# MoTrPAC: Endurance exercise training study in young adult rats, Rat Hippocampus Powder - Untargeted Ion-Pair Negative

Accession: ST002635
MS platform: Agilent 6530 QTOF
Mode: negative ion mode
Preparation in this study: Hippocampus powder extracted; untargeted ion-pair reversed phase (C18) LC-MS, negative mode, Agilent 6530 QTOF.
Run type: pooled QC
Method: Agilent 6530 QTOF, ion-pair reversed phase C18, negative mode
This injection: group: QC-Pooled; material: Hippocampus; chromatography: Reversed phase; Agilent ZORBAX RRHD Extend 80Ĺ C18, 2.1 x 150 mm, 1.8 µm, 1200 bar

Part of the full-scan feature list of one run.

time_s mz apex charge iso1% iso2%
847 112.985 1.4e3 - - -
847 1130.054 1.3e3 - - -
847 1023.040 1.3e3 - - -
847 1027.044 1.2e3 - - -
847 1065.043 1.2e3 - - -
847 1002.048 1.1e3 - - -
847 1164.073 1.1e3 - - -
847 1051.039 1.1e3 - - -
847 1044.062 1.1e3 - - -
848 1091.040 1.8e3 - - -
848 1177.056 1.7e3 - - -
848 1147.053 1.7e3 - - -
848 1153.055 1.6e3 - - -
848 1077.045 1.6e3 1 65 100
848 1059.048 1.4e3 - - -
848 1158.060 1.4e3 - - -
848 1168.066 1.3e3 - - -
848 919.034 1.3e3 - - -
848 993.043 1.2e3 1 82 -
848 1018.055 1.1e3 - - -
848 961.043 1.0e3 - - -
848 1160.071 9.9e2 - - -
848 783.077 9.7e2 - - -
848 912.038 9.2e2 - - -
848 481.300 8.8e2 - - -
849 1039.031 1.9e3 - - -
849 1189.058 1.8e3 - - -
849 1137.034 1.7e3 - - -
849 1183.053 1.7e3 - - -
849 1149.041 1.6e3 - - -
849 1071.034 1.6e3 - - -
849 1198.063 1.5e3 - - -
849 1033.035 1.5e3 1 72 -
849 1146.051 1.4e3 - - -
849 1080.063 1.3e3 - - -
849 1116.058 1.3e3 - - -
849 1015.039 1.2e3 - - -
849 999.041 1.1e3 - - -
849 991.030 1.1e3 - - -
849 927.026 1.0e3 - - -
849 513.991 9.4e2 - - -
849 1072.069 9.2e2 - - -
850 996.740 3.9e3 - - -
850 656.831 3.2e3 - - -
850 389.308 2.6e3 - - -
850 472.258 1.9e3 - - -
850 1125.044 1.9e3 - - -
850 1181.053 1.9e3 - - -
850 1151.048 1.8e3 - - -
850 1191.048 1.7e3 - - -
850 1139.039 1.7e3 - - -
850 1083.019 1.7e3 - - -
850 1057.032 1.6e3 - - -
850 1055.042 1.5e3 - - -
850 1005.033 1.4e3 - - -
850 1094.057 1.3e3 - - -
850 968.067 1.0e3 - - -
850 973.021 9.5e2 - - -
850 913.015 9.3e2 - - -
851 1099.041 2.0e3 - - -
851 1121.050 1.9e3 - - -
851 1131.058 1.9e3 1 62 94
851 1195.064 1.7e3 - - -
851 1041.044 1.7e3 - - -
851 1149.050 1.7e3 - - -
851 985.006 1.6e3 - - -
851 1157.059 1.6e3 - - -
851 1083.042 1.6e3 - - -
851 1165.057 1.5e3 - - -
851 1069.044 1.5e3 - - -
851 1043.048 1.4e3 - - -
851 979.027 1.3e3 - - -
851 1124.043 1.3e3 - - -
851 512.307 1.3e3 - - -
851 1160.052 1.2e3 - - -
852 391.286 2.5e3 - - -
852 1183.026 2.1e3 - - -
852 1135.029 2.0e3 - - -
852 1173.036 1.8e3 - - -
852 1098.040 1.7e3 - - -
852 1119.030 1.6e3 - - -
852 1168.048 1.6e3 - - -
852 1118.055 1.4e3 - - -
852 1109.047 1.4e3 - - -
852 1003.031 1.2e3 - - -
852 990.037 1.2e3 - - -
852 962.030 1.1e3 - - -
852 1000.052 1.1e3 - - -
852 949.031 9.3e2 - - -
852 562.251 8.8e2 - - -
853 1113.024 1.9e3 - - -
853 1111.037 1.8e3 - - -
853 1187.033 1.7e3 - - -
853 1081.025 1.5e3 - - -
853 1065.024 1.4e3 - - -
853 1022.027 1.3e3 - - -
853 1044.034 1.2e3 - - -
853 961.022 1.1e3 - - -
853 936.020 1.1e3 - - -
853 931.012 1.0e3 - - -
853 928.023 9.7e2 - - -
853 869.036 8.9e2 - - -
854 471.263 4.3e3 - - -
854 826.786 3.6e3 - - -
854 1166.694 3.5e3 - - -
854 467.286 2.7e3 - - -
854 1163.055 1.8e3 - - -
854 1127.041 1.8e3 - - -
854 1176.054 1.8e3 - - -
854 1143.049 1.8e3 - - -
854 1148.058 1.7e3 - - -
854 1050.055 1.6e3 - - -
854 1147.029 1.6e3 - - -
854 1107.043 1.6e3 - - -
854 1102.059 1.6e3 - - -
854 1105.053 1.5e3 - - -
854 1068.050 1.5e3 - - -
854 1092.063 1.4e3 - - -
854 1142.068 1.4e3 - - -
854 1049.047 1.3e3 - - -
854 919.018 1.3e3 - - -
854 1047.035 1.2e3 - - -
854 1056.057 1.2e3 - - -
854 1029.035 1.2e3 - - -
854 1020.062 1.1e3 - - -
854 902.038 1.1e3 - - -
854 546.258 9.9e2 - - -
854 498.293 9.6e2 - - -
854 595.995 9.1e2 - - -
855 1086.045 2.2e3 - - -
855 1038.025 2.1e3 - - -
855 1161.052 2.0e3 - - -
855 1169.040 1.9e3 - - -
855 1193.057 1.9e3 1 81 -
855 1167.052 1.9e3 - - -
855 1185.048 1.8e3 - - -
855 1113.054 1.6e3 - - -
855 1070.047 1.4e3 - - -
855 978.041 1.1e3 - - -
855 938.054 1.0e3 - - -
855 952.045 1.0e3 - - -
856 911.741 4.3e3 - - -
856 741.791 3.2e3 - - -
856 953.017 2.3e3 1 58 -
856 1185.012 2.3e3 - - -
856 739.379 1.9e3 - - -
856 1072.029 1.8e3 - - -
856 717.398 1.6e3 - - -
856 1095.012 1.5e3 - - -
856 1035.011 1.4e3 - - -
856 997.009 1.2e3 - - -
856 574.298 1.1e3 - - -
856 1019.022 1.1e3 - - -
856 995.012 1.1e3 - - -
856 958.030 1.0e3 - - -
856 415.343 9.3e2 - - -
856 929.003 9.3e2 - - -
856 856.149 8.8e2 - - -
857 826.767 4.3e3 - - -
857 484.268 4.2e3 - - -
857 1166.670 4.0e3 - - -
857 1040.018 3.4e3 1 63 -
857 1089.025 1.8e3 - - -
857 1126.029 1.7e3 1 91 -
857 1035.025 1.7e3 - - -
857 1137.048 1.6e3 - - -
857 1095.032 1.6e3 1 90 -
857 494.272 1.5e3 - - -
857 1066.026 1.5e3 1 98 -
857 1164.053 1.4e3 - - -
857 1053.015 1.3e3 - - -
857 1031.020 1.3e3 - - -
857 516.244 1.2e3 - - -
857 916.016 1.1e3 1 76 -
857 510.286 9.3e2 - - -
858 656.817 2.8e3 - - -
858 468.275 1.9e3 - - -
858 1181.024 1.8e3 1 100 -
858 1082.043 1.6e3 - - -
858 1054.022 1.6e3 - - -
858 1002.029 1.5e3 - - -
858 1059.018 1.5e3 - - -
858 1032.025 1.4e3 - - -
858 1064.997 1.4e3 - - -
858 984.985 1.4e3 - - -
858 1061.020 1.3e3 - - -
858 947.012 1.3e3 - - -
858 1012.024 1.3e3 - - -
858 976.019 1.2e3 - - -
858 967.004 1.2e3 - - -
858 968.026 1.1e3 - - -
858 963.016 1.1e3 - - -
858 957.001 1.0e3 - - -
858 975.008 9.5e2 - - -
859 1124.036 1.8e3 - - -
859 1024.043 1.5e3 - - -
859 998.042 1.4e3 - - -
859 914.024 1.1e3 - - -
859 912.017 1.0e3 - - -
860 467.276 3.4e3 - - -
